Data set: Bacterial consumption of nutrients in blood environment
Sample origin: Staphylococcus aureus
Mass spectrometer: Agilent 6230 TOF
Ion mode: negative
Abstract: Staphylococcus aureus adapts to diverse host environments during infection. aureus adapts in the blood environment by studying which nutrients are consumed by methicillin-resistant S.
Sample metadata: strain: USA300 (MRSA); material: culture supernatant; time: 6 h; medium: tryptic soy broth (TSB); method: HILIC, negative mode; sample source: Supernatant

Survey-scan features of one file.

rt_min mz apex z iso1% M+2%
11.44 335.151 7.0e3 - - -
11.44 739.401 6.5e3 - - -
11.45 369.196 4.9e4 1 18 -
11.45 543.308 2.9e4 1 33 -
11.45 222.048 2.1e4 - - -
11.45 219.108 2.1e4 - - -
11.45 731.414 1.8e4 1 34 38
11.45 585.313 1.8e4 - - -
11.45 437.185 1.6e4 - - -
11.45 414.143 1.5e4 - - -
11.45 565.294 1.4e4 - - -
11.45 579.288 1.4e4 1 34 -
11.45 403.125 9.8e3 - - -
11.45 753.397 8.1e3 1 40 -
11.45 239.038 7.9e3 - - -
11.45 427.159 7.0e3 - - -
11.45 584.321 6.4e3 - - -
11.45 462.220 6.3e3 - - -
11.45 317.142 5.9e3 - - -
11.47 209.079 4.9e4 - - -
11.47 401.089 2.1e4 - - -
11.47 394.216 1.0e4 - - -
11.47 231.062 1.0e4 - - -
11.47 635.318 7.2e3 - - -
11.47 407.171 6.3e3 - - -
11.47 601.272 5.8e3 - - -
11.49 285.101 3.2e4 - - -
11.49 411.201 2.6e4 - - -
11.49 645.371 2.0e4 - - -
11.49 414.259 1.9e4 - - -
11.49 211.077 1.8e4 - - -
11.49 610.390 9.3e3 - - -
11.49 323.073 8.5e3 - - -
11.49 534.301 7.3e3 - - -
11.49 587.322 6.2e3 - - -
11.50 338.182 4.5e4 1 23 -
11.50 373.204 4.0e4 - - -
11.50 260.124 3.4e4 - - -
11.50 368.192 3.3e4 - - -
11.50 531.278 3.0e4 1 34 -
11.50 283.104 3.0e4 - - -
11.50 394.157 2.9e4 - - -
11.50 454.299 2.8e4 1 30 -
11.50 661.366 1.8e4 - - -
11.50 131.081 1.7e4 - - -
11.50 485.302 8.7e3 - - -
11.50 247.129 8.7e3 - - -
11.50 245.056 7.7e3 - - -
11.50 592.306 6.7e3 - - -
11.50 589.306 6.6e3 - - -
11.52 433.180 4.9e4 1 20 -
11.52 633.301 4.8e4 1 37 -
11.52 352.197 4.7e4 - - -
11.52 429.196 4.2e4 - - -
11.52 294.157 4.1e4 - - -
11.52 444.247 3.9e4 - - -
11.52 688.371 3.4e4 1 42 16
11.52 669.342 3.2e4 - - -
11.52 473.221 2.8e4 - - -
11.52 503.353 2.3e4 - - -
11.52 355.084 2.0e4 - - -
11.52 84.008 2.0e4 - - -
11.52 515.314 1.8e4 - - -
11.52 443.209 1.8e4 - - -
11.52 656.380 1.8e4 - - -
11.52 643.295 1.5e4 - - -
11.52 607.292 1.5e4 - - -
11.52 455.222 1.4e4 - - -
11.52 657.383 1.4e4 - - -
11.52 466.236 1.3e4 - - -
11.52 379.208 1.2e4 - - -
11.52 711.407 1.1e4 - - -
11.52 276.139 1.1e4 - - -
11.52 553.297 9.5e3 - - -
11.52 1055.606 9.5e3 - - -
11.52 457.227 9.3e3 - - -
11.52 439.212 7.7e3 - - -
11.52 409.212 7.5e3 - - -
11.52 562.274 7.4e3 - - -
11.52 362.141 7.4e3 - - -
11.52 762.413 6.9e3 - - -
11.52 687.390 6.9e3 - - -
11.52 497.277 6.7e3 - - -
11.52 888.460 6.4e3 - - -
11.52 516.230 6.3e3 - - -
11.52 537.272 6.1e3 - - -
11.54 511.323 4.7e4 - - -
11.54 339.090 4.4e4 - - -
11.54 617.312 3.6e4 1 43 -
11.54 329.217 3.6e4 1 21 -
11.54 644.341 3.2e4 - - -
11.54 351.179 2.7e4 - - -
11.54 463.262 2.5e4 1 31 -
11.54 463.196 2.5e4 - - -
11.54 343.232 2.4e4 - - -
11.54 425.213 2.2e4 - - -
11.54 612.369 2.0e4 - - -
11.54 501.299 1.3e4 - - -
11.54 583.314 1.3e4 - - -
11.54 471.282 1.2e4 - - -
11.54 672.362 1.1e4 - - -
11.54 525.335 1.0e4 - - -
11.54 670.356 9.4e3 - - -
11.54 512.240 8.7e3 - - -
11.54 626.376 7.6e3 - - -
11.54 439.206 6.9e3 - - -
11.54 732.399 6.8e3 - - -
11.55 280.141 4.9e4 - - -
11.55 340.160 3.2e4 1 21 -
11.55 713.403 2.5e4 1 40 -
11.55 459.206 2.2e4 - - -
11.55 558.322 2.2e4 - - -
11.55 482.253 2.1e4 - - -
11.55 282.138 1.7e4 - - -
11.55 263.073 1.4e4 - - -
11.55 159.979 1.1e4 - - -
11.55 160.976 1.1e4 - - -
11.55 987.497 7.7e3 1 57 -
11.55 148.949 7.5e3 - - -
11.55 673.374 6.8e3 - - -
11.55 573.307 6.1e3 - - -
11.55 136.863 5.8e3 - - -
11.55 745.387 5.7e3 - - -
11.57 327.065 2.2e4 1 23 -
11.57 312.153 2.1e4 - - -
11.57 575.275 2.0e4 1 35 -
11.57 504.246 1.9e4 - - -
11.57 571.299 1.8e4 - - -
11.57 631.354 1.4e4 - - -
11.57 505.279 7.7e3 - - -
11.57 767.445 7.6e3 - - -
11.57 476.243 7.4e3 - - -
11.57 389.037 7.2e3 - - -
11.57 685.294 6.8e3 - - -
11.59 432.185 5.0e4 - - -
11.59 400.176 3.8e4 1 25 37
11.59 174.955 3.6e4 - - -
11.59 624.280 2.9e4 - - -
11.59 459.276 2.8e4 - - -
11.59 729.402 1.2e4 1 64 -
11.59 375.065 1.0e4 - - -
11.59 625.292 9.9e3 - - -
11.59 302.126 8.9e3 - - -
11.59 676.320 8.6e3 1 56 -
11.59 395.054 6.7e3 - - -
11.60 310.150 4.4e4 - - -
11.60 642.294 3.8e4 - - -
11.60 532.285 2.8e4 1 39 -
11.60 426.269 2.6e4 1 29 -
11.60 810.453 2.1e4 1 48 -
11.60 658.361 2.0e4 1 42 -
11.60 275.055 1.9e4 - - -
11.60 416.248 1.9e4 1 24 -
11.60 422.154 1.8e4 - - -
11.60 442.259 1.4e4 - - -
11.60 201.122 1.4e4 - - -
11.60 343.043 1.3e4 - - -
11.60 449.175 1.2e4 - - -
11.60 662.305 1.2e4 - - -
11.60 665.340 8.8e3 - - -
11.60 447.257 8.6e3 - - -
11.60 643.367 8.2e3 - - -
11.60 601.278 7.9e3 - - -
11.60 937.523 6.7e3 - - -
11.60 697.415 5.8e3 - - -
11.60 434.196 5.8e3 - - -
11.62 614.333 4.1e4 - - -
11.62 367.175 3.6e4 - - -
11.62 230.074 3.5e4 - - -
11.62 628.350 1.4e4 1 58 -
11.62 129.975 1.2e4 - - -
11.62 357.138 1.1e4 - - -
11.62 242.942 1.1e4 - - -
11.62 205.053 1.1e4 - - -
11.62 616.320 1.0e4 - - -
11.62 277.186 8.1e3 - - -
11.62 411.031 7.9e3 - - -
11.62 725.386 7.9e3 - - -
11.62 715.377 7.4e3 - - -
11.62 569.295 6.7e3 - - -
11.62 541.294 6.2e3 - - -
11.62 584.276 5.6e3 - - -
11.64 523.265 3.8e4 1 29 39
11.64 213.084 3.4e4 - - -
11.64 203.055 3.3e4 - - -
11.64 397.184 2.0e4 1 26 -
11.64 646.309 2.0e4 1 46 -
11.64 753.433 1.8e4 1 48 -
11.64 355.232 1.5e4 - - -
11.64 661.286 1.5e4 - - -
11.64 615.322 1.4e4 - - -
11.64 498.181 1.4e4 - - -
11.64 605.254 1.0e4 - - -
11.64 499.170 9.7e3 - - -
11.64 511.130 7.9e3 - - -
11.64 456.278 7.8e3 - - -
11.64 553.290 7.4e3 - - -
11.64 121.943 6.7e3 - - -
11.64 673.357 6.6e3 - - -
11.64 135.028 6.4e3 - - -
